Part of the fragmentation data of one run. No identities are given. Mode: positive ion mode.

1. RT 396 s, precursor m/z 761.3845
184.072 25
303.115 8
328.198 5
336.877 5
346.037 5
347.182 63
348.183 24
348.219 5
349.235 5
437.192 100
437.271 10
438.194 31
460.993 5
576.309 5

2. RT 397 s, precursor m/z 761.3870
135.079 6
147.008 7
154.059 6
184.073 49
330.139 6
344.125 7
347.179 13
391.178 8
392.206 8
437.192 100
437.496 6
438.195 38
511.110 6
577.548 6

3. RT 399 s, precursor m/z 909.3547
140.066 11
264.137 10
339.846 10
437.192 100
438.193 24
439.197 9
440.953 10
465.224 10
481.978 11
491.248 10
494.236 9
495.150 28
553.129 11
629.537 13

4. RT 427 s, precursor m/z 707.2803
162.051 9
165.053 9
261.253 8
309.284 9
365.137 100
365.194 13
365.208 20
366.136 39
367.133 21
419.250 9
448.972 10
464.333 10
587.733 9
600.062 9

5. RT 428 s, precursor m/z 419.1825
95.083 10
107.090 10
120.084 11
124.998 9
163.075 10
181.096 10
221.055 10
224.184 10
234.196 10
278.116 9
321.306 10
339.216 10
343.138 13
419.184 100

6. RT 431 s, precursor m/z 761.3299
105.126 5
119.087 4
162.051 5
176.057 5
184.074 59
185.082 5
223.230 6
365.136 26
419.184 100
419.233 7
420.186 28
420.253 4
421.188 17

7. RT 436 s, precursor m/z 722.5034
103.055 13
133.086 17
177.109 13
184.073 100
212.138 13
222.152 12
273.214 19
291.229 13
309.196 12
335.259 13
343.251 14
419.177 13
719.492 22
722.507 14

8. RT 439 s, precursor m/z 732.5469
86.095 19
109.109 16
133.086 100
177.113 59
184.073 64
283.186 17
337.096 16
339.288 41
340.295 17
392.301 23
405.166 18
451.199 16
547.327 70
732.540 21

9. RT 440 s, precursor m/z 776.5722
89.059 11
184.073 100
185.076 19
301.135 9
339.289 14
353.215 11
389.309 10
411.899 8
419.186 10
510.404 7
589.550 7
591.355 8
592.365 11
772.620 8

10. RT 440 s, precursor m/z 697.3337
136.079 7
225.188 6
237.165 7
245.070 7
318.859 7
337.112 7
418.432 9
419.181 100
419.239 8
419.283 6
420.185 40
421.194 13
423.175 8
693.465 19

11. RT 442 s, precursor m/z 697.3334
97.104 7
100.853 7
184.080 7
199.179 9
224.925 7
301.139 53
302.143 9
339.304 7
361.188 8
406.167 9
419.182 100
420.185 35
421.187 13
693.469 13

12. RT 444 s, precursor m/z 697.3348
135.006 9
224.011 10
301.141 100
301.186 9
302.147 22
303.743 7
303.933 9
314.208 11
393.005 11
397.209 8
419.180 64
420.181 11
438.220 8
455.223 8

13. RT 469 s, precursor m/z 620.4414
133.083 7
162.056 7
176.075 8
180.952 8
257.112 8
297.947 7
351.424 7
360.327 7
378.258 8
419.267 7
455.830 7
617.177 8
618.575 7
620.442 100

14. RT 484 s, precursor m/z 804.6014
89.062 24
98.987 12
133.088 40
146.983 20
177.123 12
177.138 14
184.073 100
184.113 14
186.074 20
221.142 16
390.307 11
428.015 11
591.360 14
800.646 11

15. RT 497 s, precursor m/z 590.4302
133.083 11
135.008 9
225.030 9
289.133 9
327.144 10
372.254 9
393.187 9
512.365 11
517.914 11
520.338 10
529.510 9
541.966 16
575.584 11
590.432 100

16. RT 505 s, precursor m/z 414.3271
110.066 16
121.101 20
125.000 18
135.007 14
136.005 13
167.041 17
175.164 12
217.103 13
257.051 12
314.187 14
331.248 15
367.151 14
370.006 15
414.325 100

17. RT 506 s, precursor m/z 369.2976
125.109 14
133.063 6
152.104 10
173.060 8
189.003 8
203.805 4
206.987 10
213.117 9
270.279 7
286.136 7
324.292 8
324.323 7
369.294 100

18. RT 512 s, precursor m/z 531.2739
85.030 9
91.058 11
104.006 9
119.087 100
120.089 23
130.096 10
133.064 27
200.960 11
241.106 13
263.125 24
264.134 14
445.370 9
529.326 10
529.378 11

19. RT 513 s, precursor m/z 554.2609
89.061 23
140.076 20
161.093 24
173.055 21
181.083 24
333.195 22
356.215 26
369.006 22
377.319 27
386.996 22
441.227 25
515.926 26
520.334 24
554.259 100

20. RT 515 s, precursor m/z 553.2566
120.087 12
177.050 12
208.112 11
265.140 10
279.198 10
324.020 10
390.260 12
409.334 10
420.179 13
433.217 12
438.233 11
442.401 10
550.630 16
553.255 100

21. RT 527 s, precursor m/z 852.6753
141.028 11
184.074 100
185.076 24
305.978 14
366.131 13
577.500 18
578.530 12
600.495 15
768.594 12
792.592 22
794.601 10
848.672 10
850.653 18
852.684 11

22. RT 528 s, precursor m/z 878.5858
125.134 17
138.055 13
146.979 23
184.074 100
603.528 37
605.543 17
751.518 22
808.601 22
810.590 45
811.604 23
811.660 17
820.622 16
858.511 13
876.676 16

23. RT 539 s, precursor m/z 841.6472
146.981 19
184.074 100
254.946 11
655.551 14
656.565 13
782.562 17
783.565 14
784.568 17
785.557 11
785.597 12
786.546 13
787.551 13
810.588 11
841.646 12

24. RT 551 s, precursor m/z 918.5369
123.118 31
184.077 100
185.093 35
305.983 47
325.277 31
641.538 36
655.562 32
756.560 37
767.564 31
782.573 53
783.572 77
784.601 37
808.578 34
849.680 38

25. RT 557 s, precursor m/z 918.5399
133.083 27
184.075 47
283.020 34
578.544 26
599.497 45
733.528 24
756.542 27
782.568 100
783.575 50
792.590 32
799.525 26
810.598 33
859.559 28
861.623 23

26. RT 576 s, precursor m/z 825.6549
184.073 100
185.077 10
186.076 6
756.547 11
763.566 5
768.590 4
822.653 5
825.648 5

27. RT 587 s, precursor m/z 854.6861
104.105 15
146.982 14
184.074 100
185.075 9
305.986 12
405.273 9
478.333 9
724.488 12
782.577 10
783.569 17
792.578 9
801.545 9
852.686 9
854.696 10

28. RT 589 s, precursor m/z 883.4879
146.982 16
184.072 39
267.996 15
283.018 17
305.980 100
603.538 20
604.537 25
605.543 19
756.543 20
768.571 25
811.603 20
811.922 17
812.616 19
883.487 26

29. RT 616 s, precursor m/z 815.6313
146.984 16
184.074 100
185.079 15
207.999 14
226.946 5
315.973 5
605.538 7
628.556 5
753.508 5
757.504 6
759.530 6
760.536 6
760.585 5
811.597 7

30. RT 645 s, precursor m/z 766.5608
117.095 11
125.096 12
136.123 11
146.981 11
184.073 100
214.161 12
215.983 11
230.118 11
233.078 12
262.940 11
376.289 11
559.511 14
578.524 18
707.493 14

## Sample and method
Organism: Homo sapiens
Mass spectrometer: maXis
Sample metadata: material: mouth rinse; method: C18 reversed-phase, positive ESI, maXis qTOF
Project: Cross Sectional CF Sputum Samples
Keywords: cystic fibrosis, sputum
